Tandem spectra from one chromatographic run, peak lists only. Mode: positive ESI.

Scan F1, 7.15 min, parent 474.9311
M/Z  Relative intensity
132.9750  78
134.9715  20
183.9980  86
185.9948  32
201.9952  21
255.9519  79
257.9482  100
259.9452  23
472.9345  19
474.9292  52

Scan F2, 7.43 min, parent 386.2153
M/Z  Relative intensity
97.0113  13
152.0535  18
153.0594  11
162.0349  9
178.0683  60
179.0751  15
204.0842  15
354.1894  67
355.1924  21
386.2155  100

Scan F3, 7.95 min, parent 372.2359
M/Z  Relative intensity
105.0699  100
140.0522  41
143.0856  41
147.1151  46
159.1170  38
224.0378  49
230.1862  53
342.2259  90
343.2215  66
372.2395  44

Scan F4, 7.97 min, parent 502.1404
M/Z  Relative intensity
119.0842  9
137.0419  7
152.0529  13
180.0844  12
342.2264  25
372.2328  8
374.2521  100
375.2534  35
376.2509  12
502.1438  10

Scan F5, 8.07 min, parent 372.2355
M/Z  Relative intensity
119.0897  59
120.0870  58
152.0514  58
185.1359  63
213.1634  41
242.1904  72
260.1952  54
340.2047  66
342.2231  61
372.2329  100

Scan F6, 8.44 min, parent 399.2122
M/Z  Relative intensity
152.0522  5
153.0585  6
166.0699  9
181.0935  6
224.1093  7
250.1253  7
296.2958  8
374.2204  5
376.2408  5
399.2134  100

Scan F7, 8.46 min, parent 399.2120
M/Z  Relative intensity
138.0403  4
166.0680  4
181.0943  4
224.1124  4
250.1274  4
296.2953  5
356.2059  5
364.3554  4
364.3987  4
399.2115  100

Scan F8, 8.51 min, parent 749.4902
M/Z  Relative intensity
152.0511  12
245.1896  10
250.1263  15
372.2348  82
373.2377  25
374.2270  10
388.2292  25
406.2398  100
407.2426  20
747.5062  10

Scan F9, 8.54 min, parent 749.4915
M/Z  Relative intensity
143.0868  7
166.0669  6
171.1180  7
250.1256  6
372.2342  67
373.2380  24
388.2284  23
406.2412  100
407.2444  30
408.2397  8

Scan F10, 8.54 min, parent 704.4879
M/Z  Relative intensity
166.0692  8
195.1026  7
224.1112  11
372.2359  13
373.2676  100
374.2738  37
390.2447  11
404.2176  14
686.4769  6
704.4833  22

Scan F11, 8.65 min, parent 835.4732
M/Z  Relative intensity
174.0898  10
380.2567  19
382.2173  16
396.2495  9
428.2246  20
430.2375  12
446.2334  18
679.3583  20
680.3632  11
835.4724  100

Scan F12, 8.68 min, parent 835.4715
M/Z  Relative intensity
380.2592  15
382.2142  15
428.2222  32
430.2382  16
446.2296  19
447.2325  11
679.3563  20
817.4636  17
833.4514  12
835.4730  100

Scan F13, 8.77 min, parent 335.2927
M/Z  Relative intensity
119.0866  6
178.0701  12
191.1038  7
333.1736  6
333.2759  6
335.2930  100

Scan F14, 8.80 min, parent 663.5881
M/Z  Relative intensity
166.0675  5
224.1101  8
238.0846  6
303.2639  5
330.1795  5
335.2921  100
336.2950  21
337.2999  6
351.2865  44
352.2896  13

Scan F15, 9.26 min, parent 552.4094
M/Z  Relative intensity
138.0363  15
153.0623  21
166.0687  100
167.0716  12
180.0842  13
195.1075  39
224.1105  30
240.1043  29
242.1196  9
552.4107  11

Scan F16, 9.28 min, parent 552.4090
M/Z  Relative intensity
138.0383  16
153.0596  21
166.0688  100
167.0715  16
180.0851  11
195.1072  31
224.1105  32
240.1057  36
242.1197  13
552.4061  10

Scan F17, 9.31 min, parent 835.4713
M/Z  Relative intensity
326.2478  17
358.2744  63
359.2744  21
380.2563  45
381.2604  18
414.2442  99
415.2456  33
446.1791  12
478.2033  19
835.4727  100

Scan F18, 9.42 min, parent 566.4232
M/Z  Relative intensity
140.0534  9
166.0678  100
167.0730  12
180.0845  9
181.0925  8
224.1120  10
238.1280  14
254.1217  17
256.1307  10
566.4223  9

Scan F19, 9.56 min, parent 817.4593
M/Z  Relative intensity
166.0654  10
168.0493  8
224.1096  12
313.1788  11
366.2374  11
444.1939  8
446.2145  100
447.2172  20
448.2143  16
817.4567  100

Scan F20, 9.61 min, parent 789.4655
M/Z  Relative intensity
174.0889  10
314.1521  8
366.2380  10
367.2456  9
380.2514  8
400.2188  7
432.1952  13
446.2226  9
447.2123  8
789.4659  100

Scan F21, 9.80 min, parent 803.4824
M/Z  Relative intensity
314.1541  4
380.2565  9
382.2169  5
398.2109  3
413.2671  12
414.2701  4
446.2169  14
447.2167  5
801.4681  3
803.4821  100

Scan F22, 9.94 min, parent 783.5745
M/Z  Relative intensity
393.2982  100
394.3015  27
395.3025  4
413.2666  50
414.2708  13

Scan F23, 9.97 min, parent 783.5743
M/Z  Relative intensity
301.1409  5
393.2986  100
394.3007  21
395.3039  4
413.2666  40
414.2698  13

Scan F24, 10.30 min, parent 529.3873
M/Z  Relative intensity
119.0881  9
166.0679  8
169.0674  5
194.1089  10
340.2200  7
372.2364  17
373.2405  10
429.3723  6
431.2803  7
529.3878  100

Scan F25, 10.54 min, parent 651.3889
M/Z  Relative intensity
166.0652  7
224.1094  5
396.2235  5
421.2441  13
436.2618  5
494.2595  6
567.2969  11
568.3038  6
578.3577  8
651.3889  100

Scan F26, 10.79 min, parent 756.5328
M/Z  Relative intensity
224.1130  8
242.1143  10
286.1418  100
287.1476  17
297.1814  7
314.1191  9
384.2137  17
398.2299  20
446.2379  9
754.5064  17

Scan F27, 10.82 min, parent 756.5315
M/Z  Relative intensity
202.1201  10
233.1168  11
286.1416  100
287.1423  14
312.1532  17
384.2146  12
398.2275  20
446.2351  13
754.5010  15
756.5242  49

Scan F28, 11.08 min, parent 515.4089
M/Z  Relative intensity
193.1213  100
194.1227  8
237.1099  58
238.1140  8
515.4080  94

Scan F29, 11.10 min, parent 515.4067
M/Z  Relative intensity
193.1194  93
194.1234  12
237.1095  59
471.7976  4
513.2935  4
515.4070  100

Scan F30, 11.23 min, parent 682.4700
M/Z  Relative intensity
166.0715  24
224.1119  20
327.0836  32
330.2847  19
439.2101  57
495.2654  100
663.4540  96
664.4562  27
665.4537  27
682.4739  97

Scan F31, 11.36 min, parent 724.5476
M/Z  Relative intensity
174.0894  49
336.2315  26
366.2417  23
367.2478  61
368.2506  16
398.2609  7
663.4537  8
685.4346  100
686.4380  50
687.4410  8

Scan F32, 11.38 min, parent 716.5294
M/Z  Relative intensity
140.0529  16
166.0693  15
181.0921  13
250.1262  23
370.2226  9
372.2361  100
373.2404  20
374.2291  12
388.2317  41
716.5270  15

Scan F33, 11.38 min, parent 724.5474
M/Z  Relative intensity
174.0892  38
268.1703  11
336.2320  25
366.2396  39
367.2493  88
368.2552  28
399.2429  15
678.5457  11
685.4366  100
686.4401  38

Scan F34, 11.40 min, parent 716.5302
M/Z  Relative intensity
140.0531  7
166.0687  14
180.0840  6
250.1263  21
372.2367  100
373.2403  27
374.2229  7
388.2309  37
389.2345  12
716.5284  10

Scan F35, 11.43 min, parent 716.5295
M/Z  Relative intensity
140.0523  11
166.0691  21
181.0924  14
250.1265  29
358.2193  9
372.2370  100
373.2390  22
388.2313  47
389.2347  12
716.5262  18

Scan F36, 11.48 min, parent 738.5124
M/Z  Relative intensity
272.1086  86
297.1805  42
380.2050  27
410.2131  100
411.2177  41
412.2270  72
428.2239  40
692.5095  33
693.5096  22
738.5092  64

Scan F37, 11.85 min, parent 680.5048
M/Z  Relative intensity
166.0710  7
174.0898  8
220.0765  7
250.1309  7
380.2557  9
388.2332  8
495.2652  10
663.4573  12
677.5018  6
680.5034  100

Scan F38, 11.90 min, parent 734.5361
M/Z  Relative intensity
166.0668  15
231.1362  16
272.1092  54
297.1834  23
380.2020  27
396.1979  16
410.2117  59
411.2207  20
412.2272  36
428.2218  100

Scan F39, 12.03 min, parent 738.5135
M/Z  Relative intensity
272.1108  62
297.1827  30
380.2054  45
410.2163  84
411.2194  33
412.2301  58
413.2305  21
428.2261  100
429.2263  47
738.5137  34

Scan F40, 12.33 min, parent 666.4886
M/Z  Relative intensity
158.9670  6
174.0890  8
226.9527  6
362.9306  10
666.4895  100

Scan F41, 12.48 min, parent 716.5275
M/Z  Relative intensity
140.0518  27
166.0677  52
178.0670  26
181.0913  32
250.1252  48
370.2186  68
372.2351  100
373.2374  26
388.2290  80
716.5237  64

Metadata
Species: Cyanobacteria
Instrument: maXis
Study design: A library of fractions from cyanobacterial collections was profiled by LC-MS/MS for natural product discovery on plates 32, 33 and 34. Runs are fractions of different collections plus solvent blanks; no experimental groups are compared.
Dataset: Cyanobacteria Plate 32 33 34
